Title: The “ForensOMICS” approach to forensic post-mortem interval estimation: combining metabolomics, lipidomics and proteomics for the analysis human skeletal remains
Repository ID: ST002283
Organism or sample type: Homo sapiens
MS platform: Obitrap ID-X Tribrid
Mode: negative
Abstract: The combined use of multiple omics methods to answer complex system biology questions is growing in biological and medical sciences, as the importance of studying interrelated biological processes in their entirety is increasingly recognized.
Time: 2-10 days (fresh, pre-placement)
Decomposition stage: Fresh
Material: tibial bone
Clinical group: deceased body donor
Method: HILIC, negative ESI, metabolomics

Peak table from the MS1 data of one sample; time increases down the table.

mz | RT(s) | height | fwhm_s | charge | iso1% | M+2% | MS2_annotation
481.328 | 202 | 2.4e5 | 9 | 1 | 38 | - |
711.502 | 203 | 6.3e5 | 12 | - | - | - |
384.933 | 203 | 2.5e5 | 11 | - | - | - |
452.920 | 203 | 2.5e5 | 12 | - | - | - |
479.372 | 204 | 8.9e6 | 6 | 1 | 33 | 6 |
433.294 | 204 | 9.7e5 | 12 | 1 | 26 | 5 | C26H41O5-
369.239 | 204 | 3.7e5 | 7 | 1 | 25 | - |
727.496 | 204 | 3.5e5 | 9 | - | - | - |
419.351 | 204 | 3.0e5 | 6 | 1 | 31 | - |
515.349 | 204 | 2.9e6 | 7 | 1 | 34 | 35 |
394.261 | 204 | 4.2e5 | 9 | - | - | - |
542.367 | 205 | 1.9e6 | 7 | 1 | 33 | 7 |
685.486 | 205 | 5.3e5 | 9 | 1 | 46 | - |
713.518 | 205 | 3.8e6 | 8 | 1 | 44 | 12 |
479.356 | 205 | 4.6e5 | 8 | 1 | 37 | - |
712.505 | 205 | 3.2e5 | 12 | - | - | - |
839.621 | 205 | 2.2e5 | 9 | 1 | 68 | - |
730.508 | 206 | 1.4e6 | 5 | 1 | 42 | 10 |
703.489 | 206 | 1.4e6 | 8 | 1 | 72 | 43 |
702.478 | 206 | 3.7e5 | 10 | - | - | - |
728.495 | 206 | 3.6e5 | 11 | - | - | - |
495.367 | 206 | 2.4e5 | 7 | 1 | 31 | - |
639.354 | 208 | 3.7e5 | 6 | 1 | 46 | - |
827.494 | 209 | 4.4e5 | 5 | 1 | 57 | 19 |
749.554 | 209 | 2.5e5 | 17 | - | - | - |
729.175 | 210 | 2.3e5 | 5 | 1 | 73 | 43 |
403.262 | 210 | 4.6e5 | 5 | 1 | 28 | - |
833.611 | 211 | 3.2e5 | 22 | 1 | 59 | - |
427.232 | 215 | 2.6e6 | 5 | 1 | 30 | 6 |
417.203 | 215 | 3.9e5 | 5 | 1 | 33 | 43 |
791.564 | 216 | 2.6e5 | 17 | - | - | - |
793.580 | 218 | 3.8e5 | 12 | 1 | 58 | - |
775.569 | 218 | 2.2e5 | 20 | - | - | - |
819.595 | 220 | 4.8e5 | 15 | - | - | - |
667.476 | 220 | 3.0e5 | 13 | 1 | 39 | - |
961.600 | 221 | 3.6e5 | 6 | 1 | 63 | 26 |
817.580 | 222 | 2.3e5 | 16 | 1 | 52 | - |
820.599 | 222 | 2.2e5 | 16 | - | - | - |
821.610 | 224 | 2.9e5 | 33 | 1 | 52 | - |
368.081 | 232 | 3.2e5 | 87 | - | - | - |
493.368 | 232 | 2.6e5 | 9 | 1 | 34 | - |
469.258 | 234 | 2.2e5 | 6 | 1 | 24 | 60 |
459.325 | 244 | 4.0e5 | 6 | 1 | 35 | 6 |
763.570 | 244 | 2.3e5 | 27 | - | - | - |
749.554 | 249 | 2.8e5 | 18 | - | - | - |
751.569 | 254 | 4.3e5 | 20 | 1 | 49 | - | C44H79O9-
1151.700 | 255 | 5.1e5 | 6 | 1 | 61 | 25 |
777.585 | 259 | 7.9e5 | 27 | 1 | 51 | - | C46H81O9-
667.476 | 262 | 3.1e5 | 14 | - | - | - |
803.600 | 264 | 4.5e5 | 29 | - | - | - |
804.604 | 266 | 2.5e5 | 28 | - | - | - |
669.491 | 268 | 2.5e5 | 17 | - | - | - |
651.481 | 268 | 2.4e5 | 19 | 1 | 45 | - |
695.507 | 272 | 5.5e5 | 16 | 1 | 45 | - |
693.492 | 272 | 3.2e5 | 18 | - | - | - |
505.330 | 278 | 8.7e5 | 6 | 1 | 38 | 8 |
619.307 | 278 | 2.9e5 | 6 | 1 | 45 | 12 |
775.570 | 292 | 2.4e5 | 18 | - | - | - |
791.600 | 297 | 2.5e5 | 14 | 1 | 57 | - |
795.596 | 297 | 3.8e5 | 14 | 1 | 55 | 16 |
821.611 | 302 | 3.3e5 | 11 | 1 | 56 | - | C48H85O10-
779.600 | 306 | 1.5e6 | 13 | 1 | 50 | 14 | C46H83O9-
778.589 | 306 | 2.6e5 | 14 | - | - | - |
805.616 | 311 | 1.9e6 | 9 | 1 | 54 | 16 |
777.585 | 311 | 4.9e5 | 14 | - | - | - | C46H81O9-
803.601 | 312 | 3.4e5 | 34 | 1 | 48 | - |
719.532 | 318 | 3.5e6 | 7 | 1 | 43 | 10 |
787.519 | 318 | 3.2e5 | 7 | 1 | 44 | 11 |
669.490 | 321 | 4.1e5 | 22 | 1 | 53 | - |
653.497 | 324 | 5.3e5 | 24 | 1 | 46 | - |
745.547 | 326 | 2.3e6 | 6 | 1 | 44 | 12 | C40H78N2O8P-
763.570 | 326 | 3.5e5 | 10 | 1 | 62 | - |
813.534 | 326 | 2.2e5 | 6 | 1 | 50 | 13 | C41H79N2NaO10P-
695.507 | 327 | 9.8e5 | 13 | 1 | 45 | - |
651.481 | 327 | 3.2e5 | 11 | 1 | 41 | - |
479.372 | 331 | 5.4e5 | 6 | 1 | 33 | 6 | C29H51O5-
789.585 | 331 | 7.9e5 | 7 | 1 | 50 | 14 |
677.497 | 334 | 3.6e5 | 14 | 1 | 43 | - |
679.512 | 334 | 1.0e6 | 12 | 1 | 43 | - |
815.601 | 338 | 4.9e5 | 12 | 1 | 57 | 15 |
705.528 | 338 | 2.9e5 | 10 | 1 | 43 | 12 |
721.547 | 343 | 3.2e5 | 7 | 1 | 49 | - | SM 32:0;O2, C37H77N2O6P [M+HCOO]-
572.429 | 347 | 3.0e6 | 6 | 1 | 39 | 9 |
789.585 | 351 | 1.0e6 | 6 | 1 | 56 | - |
777.585 | 351 | 5.6e5 | 8 | 1 | 51 | - |
801.534 | 352 | 2.8e5 | 6 | 1 | 48 | - |
733.547 | 354 | 2.4e6 | 6 | 1 | 45 | 12 |
885.546 | 354 | 5.6e5 | 6 | 1 | 58 | 16 |
643.440 | 354 | 3.7e5 | 5 | 1 | 36 | 8 |
807.595 | 354 | 2.5e5 | 13 | 1 | 59 | - |
815.601 | 355 | 8.5e5 | 7 | 1 | 54 | - |
655.513 | 356 | 3.1e5 | 7 | 1 | 42 | 10 |
677.497 | 360 | 2.3e5 | 9 | 1 | 51 | - |
681.528 | 361 | 5.6e5 | 9 | 1 | 48 | 12 |
765.584 | 363 | 5.2e5 | 14 | 1 | 53 | 14 |
763.559 | 364 | 1.0e6 | 6 | 1 | 43 | - |
751.570 | 364 | 2.7e5 | 9 | 1 | 47 | - |
779.600 | 365 | 5.8e5 | 11 | 1 | 56 | 12 |
665.497 | 365 | 2.7e5 | 6 | 1 | 47 | - |
809.611 | 365 | 2.3e5 | 7 | 1 | 56 | 12 |
921.663 | 366 | 2.6e5 | 10 | 1 | 60 | 24 |
841.616 | 367 | 2.6e5 | 7 | 1 | 53 | 23 |
671.506 | 368 | 4.3e5 | 18 | 1 | 43 | - |
777.585 | 369 | 8.5e5 | 7 | 1 | 48 | - |
791.601 | 369 | 8.4e5 | 12 | 1 | 54 | 17 |
947.678 | 370 | 2.2e5 | 17 | 1 | 58 | - |
697.523 | 373 | 6.3e5 | 17 | 1 | 47 | - |
803.601 | 373 | 7.2e5 | 8 | 1 | 49 | - |
665.497 | 376 | 3.2e5 | 6 | 1 | 49 | 24 |
655.513 | 377 | 5.1e5 | 9 | 1 | 41 | 10 |
807.629 | 377 | 2.2e5 | 16 | 1 | 46 | - |
691.512 | 379 | 3.2e5 | 7 | 1 | 47 | - |
681.528 | 382 | 2.0e6 | 8 | 1 | 43 | 11 |
780.604 | 382 | 3.0e5 | 8 | - | - | - |
693.528 | 382 | 3.2e5 | 8 | 1 | 42 | 13 |
906.612 | 383 | 9.1e5 | 6 | 1 | 51 | 16 | C47H88NO15-
750.525 | 384 | 5.1e5 | 5 | 1 | 44 | 13 | PC 30:0, C38H76NO8P [M+HCOO]-
883.536 | 385 | 7.8e5 | 9 | - | - | - |
805.616 | 385 | 7.8e5 | 21 | 1 | 57 | - |
658.397 | 385 | 5.4e5 | 129 | 1 | 53 | 20 |
616.350 | 385 | 3.1e5 | 82 | 1 | 46 | 21 |
829.616 | 385 | 3.0e5 | 7 | 1 | 58 | - |
951.523 | 385 | 2.4e5 | 10 | 1 | 55 | 20 |
877.519 | 386 | 4.5e5 | 8 | - | - | - |
799.526 | 386 | 3.6e5 | 8 | 1 | 53 | 13 |
707.544 | 386 | 1.6e6 | 6 | 1 | 50 | 13 |
687.538 | 386 | 8.7e5 | 6 | - | - | - |
747.563 | 387 | 5.3e7 | 6 | 1 | 45 | 12 |
737.535 | 387 | 6.1e5 | 7 | 1 | 50 | 44 |
719.544 | 387 | 3.8e5 | 9 | 1 | 52 | 14 |
815.550 | 387 | 4.1e6 | 8 | 1 | 46 | 12 |
833.611 | 387 | 3.5e5 | 8 | 1 | 56 | - |
791.601 | 388 | 1.1e6 | 8 | 1 | 52 | 15 |
688.541 | 388 | 4.4e5 | 6 | - | - | - |
884.540 | 388 | 4.2e5 | 9 | 1 | 32 | 9 |
653.497 | 389 | 3.7e5 | 6 | 1 | 52 | - |
1175.770 | 391 | 2.3e5 | 6 | 1 | 83 | 28 |
776.541 | 391 | 1.4e6 | 6 | 1 | 45 | 16 |
826.557 | 391 | 6.1e5 | 6 | 1 | 46 | 15 |
659.511 | 392 | 2.5e5 | 5 | 1 | 50 | 12 |
817.616 | 393 | 3.6e6 | 6 | 1 | 54 | 15 |
809.611 | 393 | 9.2e5 | 6 | 1 | 56 | 17 |
679.512 | 394 | 1.8e6 | 7 | 1 | 45 | - |
773.578 | 394 | 1.3e6 | 6 | 1 | 44 | - | SM 36:2;O2, C41H81N2O6P [M+HCOO]-
835.626 | 396 | 7.1e5 | 7 | 1 | 53 | - |
577.445 | 396 | 4.6e5 | 6 | 1 | 38 | 10 |
983.733 | 396 | 3.0e5 | 21 | 1 | 60 | - |
843.632 | 397 | 1.6e6 | 6 | 1 | 55 | 17 |
623.450 | 397 | 3.1e5 | 6 | 1 | 39 | 12 |
707.543 | 398 | 2.1e6 | 8 | 1 | 43 | 11 |
753.548 | 398 | 2.8e5 | 7 | 1 | 48 | - |
705.528 | 399 | 1.7e6 | 6 | 1 | 46 | - |
1009.750 | 399 | 3.0e5 | 18 | 1 | 65 | 18 |
781.580 | 399 | 5.8e5 | 6 | 1 | 47 | 16 |
803.601 | 401 | 2.3e5 | 7 | 1 | 63 | - |
779.564 | 402 | 2.4e5 | 17 | 1 | 61 | - |
802.557 | 403 | 3.9e6 | 6 | 1 | 48 | 13 |
733.559 | 403 | 2.3e6 | 8 | 1 | 49 | 14 |
870.543 | 403 | 5.1e5 | 6 | 1 | 46 | 14 |
807.595 | 403 | 3.5e5 | 6 | 1 | 56 | - |
967.739 | 403 | 3.9e5 | 14 | - | - | - |
554.476 | 406 | 4.2e6 | 5 | 1 | 38 | 8 | C33H64NO5-
544.448 | 406 | 1.3e6 | 5 | 1 | 38 | 31 |
791.601 | 406 | 8.1e5 | 8 | 1 | 51 | - |
668.453 | 406 | 7.9e5 | 5 | 1 | 51 | 15 |
571.466 | 406 | 7.7e5 | 6 | - | - | - |
949.693 | 406 | 5.3e5 | 11 | 1 | 57 | 22 |
622.463 | 406 | 3.1e5 | 5 | 1 | 30 | - |
833.611 | 406 | 2.5e5 | 7 | 1 | 51 | - |
823.627 | 406 | 4.3e5 | 35 | 1 | 56 | 12 |
968.744 | 406 | 2.6e5 | 13 | 1 | 33 | - |
779.601 | 407 | 8.4e5 | 8 | 1 | 46 | - |
828.572 | 407 | 5.6e5 | 6 | 1 | 54 | 17 |
837.641 | 407 | 6.0e5 | 6 | 1 | 55 | 13 |
993.755 | 407 | 5.2e5 | 12 | 1 | 63 | - |
744.560 | 409 | 5.6e5 | 5 | 1 | 53 | 16 | C41H78NO10-
749.578 | 409 | 8.1e6 | 5 | 1 | 46 | 12 |
817.616 | 409 | 2.9e6 | 5 | 1 | 54 | - |
817.566 | 409 | 1.0e6 | 6 | 1 | 44 | 9 | C41H83N2NaO10P-
849.642 | 409 | 4.0e5 | 21 | 1 | 47 | - |
809.612 | 409 | 3.6e5 | 7 | 1 | 56 | - |
885.552 | 409 | 3.0e5 | 6 | 1 | 46 | 13 |
731.544 | 411 | 7.1e5 | 6 | 1 | 47 | - |
805.617 | 412 | 2.8e6 | 6 | 1 | 53 | 16 |
873.604 | 412 | 2.9e5 | 6 | 1 | 53 | 22 |
648.479 | 412 | 2.6e5 | 5 | 1 | 48 | 12 | C36H67NNaO7-
863.657 | 412 | 2.5e5 | 8 | 1 | 65 | 20 |
580.492 | 412 | 4.3e6 | 5 | 1 | 40 | 8 | C35H66NO5-
843.632 | 412 | 1.6e6 | 5 | 1 | 57 | 18 |
570.463 | 412 | 1.3e6 | 5 | - | - | - |
759.575 | 413 | 8.5e5 | 7 | 1 | 50 | - |
597.482 | 413 | 7.7e5 | 6 | 1 | 39 | 8 |
694.469 | 413 | 7.4e5 | 5 | 1 | 57 | 17 |
572.461 | 413 | 4.4e5 | 5 | 1 | 39 | 7 |
693.529 | 413 | 4.3e5 | 6 | 1 | 41 | 18 |
835.626 | 413 | 6.9e5 | 8 | 1 | 54 | - |
593.440 | 413 | 2.4e5 | 5 | 1 | 35 | - |
831.632 | 415 | 1.2e6 | 6 | 1 | 60 | 14 |
639.445 | 416 | 2.4e5 | 6 | 1 | 48 | 9 |
719.544 | 417 | 4.2e5 | 6 | 1 | 45 | - |
